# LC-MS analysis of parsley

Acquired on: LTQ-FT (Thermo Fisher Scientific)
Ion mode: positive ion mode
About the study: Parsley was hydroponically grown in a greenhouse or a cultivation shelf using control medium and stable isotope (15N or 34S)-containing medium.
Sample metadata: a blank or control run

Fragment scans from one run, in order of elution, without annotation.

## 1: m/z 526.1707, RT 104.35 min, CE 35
ProductMz	rel. int. [%]
319.8523	20
323.3777	21
325.3906	21
327.1001	26
393.0020	50
409.1591	20
422.3152	20
437.2869	23
438.4111	32
452.3158	26
463.2279	19
465.2462	29
466.4623	27
467.3586	38
477.1853	47
482.2033	24
489.3320	22
490.7962	22
495.2584	50
507.2984	53
508.3958	100
509.3077	70

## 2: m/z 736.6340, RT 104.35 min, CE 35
ProductMz	rel. int. [%]
305.0342	18
363.4368	22
537.4974	25
564.2890	22
568.5114	20
576.7877	20
590.1893	33
603.6581	28
648.5620	32
650.7405	24
651.5018	30
662.2383	32
669.4178	19
673.6148	27
674.6906	25
675.9633	22
676.5697	90
678.4714	61
687.5760	39
704.6287	18
718.5823	100
719.4296	32

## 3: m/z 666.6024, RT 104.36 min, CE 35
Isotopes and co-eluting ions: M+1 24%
ProductMz	rel. int. [%]
311.2694	24
353.3567	14
452.1162	20
462.4610	14
478.2540	20
487.3111	13
490.5650	14
492.8766	19
505.8474	17
518.3817	36
519.5925	16
522.9217	14
550.4806	13
578.3779	16
606.6116	69
608.3902	28
610.4212	29
617.4260	16
630.9286	17
635.2168	14
648.3823	100
649.3668	27

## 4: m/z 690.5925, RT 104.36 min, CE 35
ProductMz	rel. int. [%]
207.1344	12
489.7398	14
503.0551	18
518.4500	22
532.3704	18
560.5546	20
562.6157	15
576.3034	12
601.9603	24
602.6566	20
603.6423	10
615.8116	15
616.6823	11
629.5936	17
630.5436	83
632.4977	31
641.3243	13
644.3909	27
646.5032	13
654.9457	11
672.5279	100
673.6224	24

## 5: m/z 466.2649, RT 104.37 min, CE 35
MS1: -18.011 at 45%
ProductMz	rel. int. [%]
140.8817	11
239.1609	18
244.1906	10
252.1140	12
350.3261	9
364.3909	36
366.3316	10
378.3306	42
402.2654	11
403.3752	12
404.7253	11
406.2385	62
408.2663	40
419.2138	10
420.2203	25
421.1999	19
422.3283	16
424.3699	9
435.1660	11
447.7214	37
448.3982	100
449.3531	13

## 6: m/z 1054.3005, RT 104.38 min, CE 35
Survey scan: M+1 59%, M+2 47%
ProductMz	rel. int. [%]
358.2686	26
561.0577	44
603.0646	30
649.3799	37
683.4169	53
707.9180	34
737.7606	40
743.6840	44
829.8927	27
837.5265	27
853.8900	64
861.3997	52
888.8058	38
912.6844	36
923.7740	37
965.6570	73
993.8322	100
996.8708	52
1000.3427	29
1009.5562	40
1035.6112	32
1045.5133	36

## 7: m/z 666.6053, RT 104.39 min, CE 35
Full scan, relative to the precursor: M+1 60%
ProductMz	rel. int. [%]
311.2928	42
321.2275	19
329.1230	19
434.2189	26
507.5982	17
552.2604	13
553.2748	13
562.4855	18
578.1119	21
585.4083	12
599.4602	24
603.0281	18
606.5256	65
608.2443	42
610.1663	34
615.6255	13
617.3333	28
630.2654	14
631.0856	25
634.6982	24
648.4484	100
649.5261	20

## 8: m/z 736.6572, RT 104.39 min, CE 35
ProductMz	rel. int. [%]
516.2632	22
529.4366	26
555.5590	16
564.4852	17
590.9285	20
619.2187	22
622.8777	16
651.7322	30
662.1362	26
662.9982	18
669.4130	17
673.5247	19
675.0057	19
676.4578	95
677.3813	16
678.3647	36
687.3107	68
690.5744	30
700.5346	18
705.5839	20
718.3121	100
719.3575	60

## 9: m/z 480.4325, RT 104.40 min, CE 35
ProductMz	rel. int. [%]
280.3484	12
319.2486	9
333.8780	9
348.2586	15
350.2031	17
351.0986	10
352.2732	9
364.3131	11
380.2881	12
381.1101	13
391.3527	14
392.1871	14
393.3884	15
406.2775	20
418.3346	14
420.2029	53
421.4861	14
422.2572	46
434.4947	28
437.4321	11
462.3728	100
463.2530	54

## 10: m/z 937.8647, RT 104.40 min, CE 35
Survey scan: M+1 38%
ProductMz	rel. int. [%]
417.1022	100
429.2225	12
431.3628	63
435.0538	19
557.7672	16
648.5173	16
665.4399	24
669.5352	13
685.5819	51
700.0289	24
709.6051	24
712.4938	16
765.6301	47
807.4512	26
829.7158	25
849.8970	28
865.5163	26
876.8316	29
880.0228	20
893.8591	20
895.0234	12
909.8237	18

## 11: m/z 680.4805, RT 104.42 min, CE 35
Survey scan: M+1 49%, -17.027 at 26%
ProductMz	rel. int. [%]
251.9295	7
420.5084	9
433.3621	11
492.3838	10
547.4096	8
550.1822	17
562.9017	13
566.6396	8
591.4210	13
592.4456	16
595.6376	9
606.3609	11
608.3755	11
613.4556	11
617.4728	8
620.2200	42
624.3566	15
631.1683	11
634.0452	10
636.4870	11
662.2812	100
662.9335	18

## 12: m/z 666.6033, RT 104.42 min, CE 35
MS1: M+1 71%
ProductMz	rel. int. [%]
309.0759	15
311.3509	50
328.7097	16
408.4326	18
452.2897	20
458.4417	21
494.4910	20
506.1666	25
536.3596	18
554.3992	19
578.4110	30
590.6591	20
592.4330	29
599.2745	17
603.5833	24
606.3904	54
607.4038	21
608.4046	39
610.2274	29
617.0240	26
648.4574	100
649.4252	53

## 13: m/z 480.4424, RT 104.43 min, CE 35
ProductMz	rel. int. [%]
308.3130	7
309.3339	9
332.3796	8
364.2426	7
376.1739	7
378.3572	11
381.0273	9
393.2284	9
406.1028	10
418.4749	8
420.2069	35
422.4030	33
423.3313	11
425.3258	8
434.3588	15
435.2180	15
436.2834	10
444.3767	12
444.9905	11
448.9959	13
462.2928	100
463.3750	23

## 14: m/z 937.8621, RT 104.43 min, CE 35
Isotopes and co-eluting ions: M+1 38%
ProductMz	rel. int. [%]
415.2338	15
417.0204	75
430.6783	22
434.4076	19
449.4529	22
525.4460	18
602.4139	26
712.9615	21
723.7689	13
725.3732	14
744.2343	36
747.4605	19
807.4114	40
809.6595	16
850.2905	42
866.1299	14
876.0482	39
889.7067	20
893.9586	14
894.9320	30
919.8344	100
920.7054	50

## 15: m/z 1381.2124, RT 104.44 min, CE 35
ProductMz	rel. int. [%]
422.4186	54
482.4684	25
621.5022	23
643.5962	43
689.1001	21
799.5808	45
858.4566	67
884.9061	21
889.2437	32
1006.8884	36
1007.9755	18
1011.3768	28
1213.6472	48
1249.9460	44
1304.9756	20
1330.1268	31
1346.2493	100
1362.6923	30

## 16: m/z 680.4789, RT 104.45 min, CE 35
ProductMz	rel. int. [%]
409.1125	15
433.2208	22
478.4340	27
491.5206	15
549.5175	14
561.6376	15
564.4581	25
589.2301	16
592.5121	16
605.8374	26
606.6698	38
613.7458	14
620.1837	26
621.6302	19
622.5006	42
631.1940	16
631.8646	14
634.4246	15
648.3765	16
662.1255	100
662.7739	75
663.6317	21

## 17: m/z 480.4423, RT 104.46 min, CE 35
ProductMz	rel. int. [%]
249.2783	18
280.2443	23
294.2529	19
308.2482	18
323.0916	22
348.1528	22
366.2961	29
374.3026	18
379.4085	18
380.3532	27
391.4563	22
393.3871	56
418.2279	42
420.1989	81
422.4712	35
423.3527	26
424.3136	22
431.1107	20
435.0518	32
436.9266	18
462.3416	100
463.2231	53

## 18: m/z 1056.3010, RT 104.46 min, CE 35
ProductMz	rel. int. [%]
437.4931	31
507.4655	19
557.0493	16
631.5465	18
659.6598	27
661.2471	17
717.4090	19
747.8840	17
787.4589	19
791.2581	18
809.3726	22
909.9911	17
941.3711	25
955.8965	19
964.0363	17
967.5194	33
977.9307	20
995.6139	26
1010.6720	39
1023.6475	21
1026.9574	18
1037.6455	100

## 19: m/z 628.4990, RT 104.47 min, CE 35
ProductMz	rel. int. [%]
233.2766	5
265.0146	4
284.9523	8
292.3652	3
298.2543	4
328.9174	9
415.3105	11
441.4344	3
498.4165	4
526.4700	3
554.1199	3
566.5213	3
567.3210	5
568.4514	5
570.4724	4
578.8277	4
582.4114	3
583.7705	3
584.8539	3
592.3594	3
610.6749	39
611.4225	100

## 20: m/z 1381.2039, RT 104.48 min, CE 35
ProductMz	rel. int. [%]
629.6520	33
871.7050	100
886.7697	46
956.9146	26
1074.2012	43
1192.6108	30
1248.7432	99
1295.8406	41
1334.9409	58
1336.8121	59
1362.0939	37

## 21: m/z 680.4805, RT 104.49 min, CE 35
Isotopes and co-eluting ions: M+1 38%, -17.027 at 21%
ProductMz	rel. int. [%]
419.4142	10
432.3920	9
448.4553	11
492.5991	8
506.3217	8
532.1810	9
549.6802	15
552.2681	12
563.9364	10
569.0262	10
592.5549	11
619.7075	29
620.4626	19
622.2639	25
623.7866	11
630.5660	8
631.3702	21
636.4510	9
644.4072	16
649.2160	20
662.3326	100
663.4116	11

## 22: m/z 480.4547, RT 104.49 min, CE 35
ProductMz	rel. int. [%]
251.2093	8
279.3354	8
329.0663	8
336.0942	7
380.3943	10
381.4206	9
392.2807	15
393.3353	7
406.1683	9
419.4697	18
420.3683	32
421.3283	16
422.2222	20
423.3096	9
426.2664	7
427.3300	7
434.3694	10
436.2503	9
445.3249	8
449.2105	8
462.3747	100
463.2736	22

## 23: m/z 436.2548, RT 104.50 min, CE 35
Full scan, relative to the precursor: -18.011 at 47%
ProductMz	rel. int. [%]
122.9831	7
135.1623	8
168.9701	19
171.1653	14
234.9275	10
290.7402	11
295.2830	7
319.2089	29
321.1178	17
347.3374	7
348.2046	28
353.1965	10
359.7454	13
362.3395	9
376.3795	39
377.2794	98
400.3305	12
403.9195	8
407.4624	13
417.4303	73
418.3889	100
419.2898	16

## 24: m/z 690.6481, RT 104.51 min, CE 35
ProductMz	rel. int. [%]
376.3012	18
493.2645	18
519.9398	17
572.4599	26
574.2214	21
576.5930	37
588.6197	21
602.5163	37
605.1586	22
616.4139	20
628.6516	28
629.6636	21
630.5745	88
632.5315	70
633.5258	41
646.6020	38
654.5587	42
655.3461	21
660.5923	21
671.8518	58
672.6080	100
673.6824	36

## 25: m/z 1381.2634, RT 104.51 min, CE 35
ProductMz	rel. int. [%]
488.4594	100
571.5560	49
573.2332	43
587.3336	50
620.7057	85
635.3820	23
648.3600	31
668.3972	34
911.9640	56
954.8247	53
1059.1025	83
1065.5547	25
1212.3672	28
1234.7126	28
1308.8904	51
1344.5558	58
1349.7947	38
1353.6172	56
1363.1499	45

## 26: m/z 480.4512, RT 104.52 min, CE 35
ProductMz	rel. int. [%]
294.2896	20
322.0298	19
325.9372	17
347.0179	17
350.1490	23
364.4247	20
366.2305	16
392.3023	24
393.2141	25
406.4073	39
408.2924	16
417.1240	24
420.3288	54
421.3517	25
422.3404	45
423.2619	21
435.2197	28
436.3608	18
448.4362	29
449.3138	31
462.2418	100
462.9626	88

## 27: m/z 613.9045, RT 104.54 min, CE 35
ProductMz	rel. int. [%]
251.1443	21
267.1331	19
337.3129	20
355.9713	24
381.2299	24
423.0759	24
425.2800	35
431.3562	19
439.0051	34
453.4354	44
465.4108	19
467.3519	21
481.2549	23
499.4662	22
525.4037	58
539.3701	45
552.8467	30
553.5219	45
555.4999	36
569.1414	28
595.3324	100
596.3972	58

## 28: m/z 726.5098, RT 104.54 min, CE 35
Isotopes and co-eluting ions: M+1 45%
ProductMz	rel. int. [%]
280.9561	24
321.2036	26
405.0891	23
477.8042	29
481.4349	36
496.2595	25
607.4346	25
625.7087	40
638.5418	65
639.4410	34
647.5166	25
665.9014	21
667.5787	34
668.6531	41
673.1998	22
677.0408	33
681.6580	43
684.4450	22
695.1866	100
707.7574	35
708.7689	99
709.4752	40

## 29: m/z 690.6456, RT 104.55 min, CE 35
ProductMz	rel. int. [%]
276.2982	13
348.3109	17
444.2623	19
525.8762	14
534.3199	20
559.3231	20
561.3643	14
572.4244	35
574.8290	14
575.9132	14
590.4886	24
600.6425	18
602.6346	31
616.3096	29
628.5900	14
630.4524	100
632.4181	50
636.9160	16
646.3431	17
654.7171	21
672.5140	96
673.5277	37

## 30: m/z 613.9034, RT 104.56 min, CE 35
ProductMz	rel. int. [%]
309.1689	29
351.2051	46
358.1216	28
383.3395	38
411.2098	29
425.3889	39
441.4335	55
455.4377	31
481.3458	28
483.2226	25
497.2434	25
499.3763	26
525.1287	44
539.2269	70
553.0652	88
555.4545	59
564.4969	27
567.3283	27
569.6657	53
577.4532	52
595.4763	100
596.4999	42

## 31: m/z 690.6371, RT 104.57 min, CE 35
ProductMz	rel. int. [%]
374.2654	11
403.7086	10
462.3777	12
518.4874	10
532.3851	13
560.2486	10
562.4815	9
588.2963	10
602.0616	25
602.7354	28
616.1221	26
616.8173	10
628.4459	26
629.7899	11
630.6353	62
632.5400	77
641.0987	18
644.2332	13
646.4678	40
659.4452	17
672.4625	100
673.3307	45

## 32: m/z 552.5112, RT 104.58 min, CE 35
ProductMz	rel. int. [%]
281.2938	16
295.8262	20
362.8624	15
380.4039	17
381.1332	17
420.4186	16
438.3502	27
450.3832	20
464.3276	21
465.3698	29
478.3849	24
492.0786	65
494.2864	43
495.2470	30
496.2538	65
503.3417	33
506.3145	34
507.3853	28
516.3243	17
517.0743	24
534.4193	100
535.3233	41

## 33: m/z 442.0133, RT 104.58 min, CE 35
ProductMz	rel. int. [%]
181.1596	18
251.2023	36
253.0556	32
293.0350	36
295.2267	32
309.1710	60
311.2432	53
315.2446	21
323.2953	22
327.2961	21
339.1189	18
341.1702	30
353.0597	61
367.0944	52
367.8674	36
369.0020	18
379.3655	21
381.1237	43
383.2943	46
410.3795	18
423.3292	100
424.3693	27

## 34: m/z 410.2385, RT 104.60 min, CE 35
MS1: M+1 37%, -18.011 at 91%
ProductMz	rel. int. [%]
161.0275	6
164.9397	6
175.1337	19
240.0040	7
250.1500	8
251.2245	5
257.2906	9
265.2807	6
296.1183	25
304.1866	7
307.9730	9
309.2303	10
312.2914	6
318.1805	8
322.3661	13
339.1616	11
350.3082	7
354.0666	9
376.9719	7
391.4778	74
392.3694	100
393.7491	5

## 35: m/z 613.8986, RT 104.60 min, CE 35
ProductMz	rel. int. [%]
309.1602	21
325.1370	15
349.2690	15
353.1522	28
356.0641	16
357.2529	22
365.1614	28
383.2805	17
395.0573	21
411.3120	16
455.1722	20
479.3763	15
483.1464	22
497.5602	19
513.5090	25
539.3431	39
553.4096	52
555.3757	41
569.2733	20
581.5489	16
595.5379	100
596.4534	20

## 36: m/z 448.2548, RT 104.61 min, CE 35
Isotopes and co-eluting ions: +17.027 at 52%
ProductMz	rel. int. [%]
155.0851	19
194.0186	22
255.1314	17
280.3327	12
347.6710	12
348.3094	14
356.2306	9
356.9886	16
359.0683	12
360.2841	10
381.0751	12
387.4022	12
388.0744	13
389.1976	21
390.2847	35
398.9656	21
402.3384	12
413.2126	36
417.1265	34
429.3974	32
430.3792	100
431.2856	47

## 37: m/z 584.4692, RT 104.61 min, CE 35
ProductMz	rel. int. [%]
221.0996	2
329.1131	6
371.2908	7
479.2044	3
524.4387	2
535.1765	3
567.2418	100

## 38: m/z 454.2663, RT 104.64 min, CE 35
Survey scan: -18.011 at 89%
ProductMz	rel. int. [%]
209.0598	12
210.1578	13
221.0267	14
279.0915	12
282.2747	20
295.1495	17
309.2406	12
324.2192	12
348.1141	10
351.3617	10
366.2960	21
371.8593	11
380.1767	12
394.2416	43
396.0788	18
405.2493	18
408.9286	18
409.9296	13
421.6672	10
423.2965	19
426.2337	14
436.2521	100

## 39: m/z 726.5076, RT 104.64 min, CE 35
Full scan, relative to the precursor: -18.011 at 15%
ProductMz	rel. int. [%]
426.4677	34
533.2628	30
573.4191	33
588.4941	27
594.4073	32
610.0749	49
624.5361	30
625.6459	27
638.5553	32
647.6606	45
649.1724	31
652.1292	35
654.0625	27
659.4694	60
666.3622	76
681.5959	85
692.5308	36
694.2831	26
695.4560	100
708.1267	73
708.8074	55
709.5121	40

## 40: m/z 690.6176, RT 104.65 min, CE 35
ProductMz	rel. int. [%]
339.0225	10
361.2759	8
474.2733	10
475.4031	18
532.2789	25
537.3307	11
544.7597	17
560.4517	15
574.5079	9
588.5617	19
600.9670	11
602.5369	11
616.4047	40
618.5406	13
628.5530	21
630.5453	74
632.6243	38
633.5501	9
646.3116	13
659.3663	8
672.5350	100
673.4423	28

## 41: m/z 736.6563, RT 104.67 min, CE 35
ProductMz	rel. int. [%]
478.5698	21
546.4871	30
548.0591	19
564.4167	18
576.5429	29
590.5139	28
604.5685	19
643.4103	21
648.5744	41
649.3596	19
662.3157	48
669.4902	43
675.1356	26
676.4626	100
687.4718	59
690.6583	23
693.0468	22
701.6337	34
704.0784	27
705.3223	67
718.4668	78
719.4367	83

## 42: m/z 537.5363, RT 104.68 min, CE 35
ProductMz	rel. int. [%]
291.1526	7
293.1689	6
299.3321	100
307.3463	7
309.2708	14
321.0890	9
323.3167	7
349.1887	10
363.2742	9
365.1543	7
379.1423	11
391.3876	7
393.3128	7
407.3374	6
417.4264	6
449.3077	13
463.4200	12
477.4842	35
479.1048	16
480.7663	6
491.4683	6
519.4149	74

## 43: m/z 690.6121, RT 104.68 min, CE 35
ProductMz	rel. int. [%]
315.1478	15
470.3149	17
477.4789	20
502.4380	15
518.4145	19
550.5790	22
558.4424	24
560.4841	33
574.5858	30
586.5845	28
587.6479	19
600.4608	23
602.5792	34
616.7897	19
630.4717	100
631.3165	22
632.3891	29
644.5092	28
655.4140	19
672.0273	39
672.6783	92
673.6120	71

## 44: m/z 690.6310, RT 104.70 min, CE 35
ProductMz	rel. int. [%]
434.3271	11
436.2323	14
444.1703	12
458.0482	12
520.5285	12
532.3461	13
576.6290	19
588.5894	16
590.5204	12
602.0142	35
628.3403	29
629.2306	30
630.5013	92
631.4594	24
632.5085	21
644.7036	18
645.6949	11
654.6542	24
658.4562	11
660.4217	11
672.0225	34
672.6841	100

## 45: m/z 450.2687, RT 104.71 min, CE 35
ProductMz	rel. int. [%]
152.9109	19
180.9717	12
183.1110	8
208.9047	10
258.9726	9
277.2391	16
309.3211	10
336.1612	17
346.2376	12
348.3483	10
360.4093	21
362.1541	35
368.2500	10
373.1250	8
388.4079	12
390.3320	33
391.2737	27
392.2635	54
414.4743	11
419.1664	11
432.2396	100
433.1689	34

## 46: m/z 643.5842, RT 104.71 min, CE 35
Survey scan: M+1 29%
ProductMz	rel. int. [%]
323.2825	13
325.1856	19
365.1909	11
367.0573	17
433.2020	12
453.4047	17
495.2885	18
497.2950	14
513.4207	17
539.2216	14
543.3613	19
555.5330	36
569.4584	12
581.5076	28
583.3343	33
584.1412	15
585.6829	57
597.6502	13
599.5214	35
607.7589	11
625.5417	100
626.7392	12

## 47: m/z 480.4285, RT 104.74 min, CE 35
ProductMz	rel. int. [%]
168.8743	11
171.2091	10
179.1562	10
305.1814	8
306.9976	8
308.1791	9
309.1031	8
322.2224	15
337.9896	10
379.3222	17
406.1374	20
420.2570	51
421.3040	11
422.4208	41
434.3089	17
435.3951	11
436.3203	17
444.4185	9
445.0187	12
449.4604	10
462.3691	100
463.1389	39

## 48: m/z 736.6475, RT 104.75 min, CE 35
ProductMz	rel. int. [%]
319.6671	13
490.7904	31
509.5923	13
517.3602	15
558.3860	12
562.6724	22
564.2794	13
590.4379	15
591.3286	14
603.9324	15
648.5483	19
651.5569	12
674.5905	29
676.0662	39
676.6880	34
678.1772	17
687.4113	75
690.4639	31
692.6403	14
700.6231	33
718.5676	100
719.6196	57

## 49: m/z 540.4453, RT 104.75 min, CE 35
ProductMz	rel. int. [%]
327.2143	8
329.0702	4
473.2225	2
491.4124	4
509.2303	8
523.1778	100

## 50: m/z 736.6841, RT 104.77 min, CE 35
ProductMz	rel. int. [%]
431.4565	19
506.4846	20
516.3065	13
523.4610	13
604.4132	23
606.2913	14
622.2546	13
623.4301	14
645.2258	20
662.6297	13
669.1948	19
673.7431	16
675.8473	17
676.6340	84
677.8270	24
679.7745	13
687.3978	55
690.8289	22
701.0087	22
705.4044	17
718.6036	100
719.4078	48

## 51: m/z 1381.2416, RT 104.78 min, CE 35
ProductMz	rel. int. [%]
572.5359	37
655.4745	25
682.4701	30
705.3182	30
793.3342	37
799.6859	28
834.3843	14
888.2855	100
895.4546	20
900.7909	48
1008.1301	20
1034.7874	37
1040.9011	59
1052.2349	39

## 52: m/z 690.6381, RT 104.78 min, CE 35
ProductMz	rel. int. [%]
340.6797	17
419.3835	12
435.4341	10
461.1990	10
486.3621	9
499.3153	13
504.5314	17
530.1168	10
532.7809	9
542.5637	10
572.6258	13
601.9990	11
602.6078	14
603.3868	10
615.8093	13
628.5108	11
630.4073	100
632.6030	49
644.4213	13
646.6454	12
672.4421	78
673.4767	41

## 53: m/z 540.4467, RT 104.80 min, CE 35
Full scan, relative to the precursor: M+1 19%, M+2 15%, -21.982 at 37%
ProductMz	rel. int. [%]
283.3375	2
327.1752	7
329.0768	3
491.2383	6
504.5797	2
509.3165	8
523.2097	100

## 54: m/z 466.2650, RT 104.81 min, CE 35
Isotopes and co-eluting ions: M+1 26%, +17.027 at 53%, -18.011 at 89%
ProductMz	rel. int. [%]
233.1757	13
239.1788	14
278.9561	13
294.2701	15
336.3193	12
354.2527	14
378.3034	30
389.9605	14
394.1854	12
404.4533	11
406.4149	47
407.3072	12
408.3449	18
410.4234	12
417.2731	11
421.1903	14
430.3538	16
431.0733	18
436.4572	19
447.4893	26
448.2919	100
449.1803	36

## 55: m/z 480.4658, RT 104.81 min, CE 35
ProductMz	rel. int. [%]
235.2080	12
253.1036	19
275.0948	19
306.8697	19
320.2915	14
321.2862	14
366.0998	15
367.1176	13
370.9926	17
378.2032	19
392.2964	42
393.2991	28
420.2515	53
422.4286	21
423.2320	14
424.2004	12
425.2840	33
434.2909	26
435.4836	16
444.4768	32
462.2969	100
463.3002	61

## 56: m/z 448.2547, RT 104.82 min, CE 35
ProductMz	rel. int. [%]
165.0659	16
181.1200	24
183.1355	10
194.2156	15
223.1876	12
227.1365	12
305.0556	19
316.2035	10
371.2600	10
385.1064	11
386.3647	13
387.2749	10
389.3690	36
390.2735	49
395.3914	13
412.4491	20
413.1169	20
417.1755	13
420.3102	10
429.3315	14
430.4728	100
431.2737	25

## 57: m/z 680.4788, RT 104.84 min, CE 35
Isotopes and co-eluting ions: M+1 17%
ProductMz	rel. int. [%]
448.4598	14
492.3492	6
494.4517	5
502.3211	6
508.2509	9
566.5175	5
574.6216	6
577.5734	7
592.5362	7
606.4300	14
613.3678	6
619.9041	9
620.5272	12
622.4501	7
624.3475	7
631.4978	8
633.4626	8
637.7465	5
649.0723	21
661.4025	18
662.5203	100
663.4257	6

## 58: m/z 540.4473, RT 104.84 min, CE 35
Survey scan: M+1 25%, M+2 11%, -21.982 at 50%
ProductMz	rel. int. [%]
282.2705	3
283.2421	2
285.3145	2
327.1981	6
473.3057	2
480.4151	3
491.3978	5
509.3355	7
523.1760	100

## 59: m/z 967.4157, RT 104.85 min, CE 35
ProductMz	rel. int. [%]
506.3706	29
546.7781	32
583.6220	18
589.2267	59
670.2976	49
671.3946	41
697.4980	29
738.0002	30
753.9012	61
799.6506	45
806.0748	47
807.7891	26
813.4503	28
836.0403	30
907.9028	49
908.7247	67
909.5724	19
922.6674	20
923.7620	39
925.9788	22
948.4338	82
949.7881	100

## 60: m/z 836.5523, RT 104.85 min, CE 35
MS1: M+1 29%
ProductMz	rel. int. [%]
263.2904	9
313.3625	100
337.2846	50
501.4958	8
539.3568	84
554.3116	10
556.3004	8
563.3615	20
575.3212	57
591.3527	12
603.3445	15
646.2332	16
647.3383	7
663.2523	13
690.5400	8
748.5687	9
776.7016	25
778.5396	15
787.4653	10
800.4985	11
801.4196	27
818.7739	37

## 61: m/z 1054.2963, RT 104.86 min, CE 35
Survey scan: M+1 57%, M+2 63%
ProductMz	rel. int. [%]
337.2975	62
355.0766	45
586.5916	67
599.1869	97
605.2339	79
653.8682	64
695.5262	60
708.8945	53
714.3503	48
736.0034	52
769.3549	52
771.5596	54
809.4430	48
837.4255	44
845.7068	45
923.5621	95
949.5448	51
953.8871	44
965.3622	53
993.4204	60
995.9460	100
1035.6071	75

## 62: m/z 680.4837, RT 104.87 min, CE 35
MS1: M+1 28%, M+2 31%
ProductMz	rel. int. [%]
418.3149	10
445.4847	7
465.2257	10
490.2217	13
500.3353	7
505.4108	8
510.0507	9
534.2012	8
550.5075	9
561.6353	9
577.6079	9
581.9131	7
606.3340	10
608.1934	10
618.0059	12
620.5782	31
621.8371	15
631.3083	9
634.2952	7
649.2702	33
661.7509	8
662.4009	100

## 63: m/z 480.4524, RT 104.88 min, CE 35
ProductMz	rel. int. [%]
157.1959	11
171.0703	17
252.9849	10
264.1151	9
274.8315	11
322.7007	12
332.1803	12
336.2757	15
337.2314	10
363.4104	17
379.0339	12
389.1086	9
406.2181	18
417.2208	10
420.3752	49
421.8450	23
425.3427	55
430.6720	10
444.4326	12
445.2625	14
462.4980	100
463.5476	16
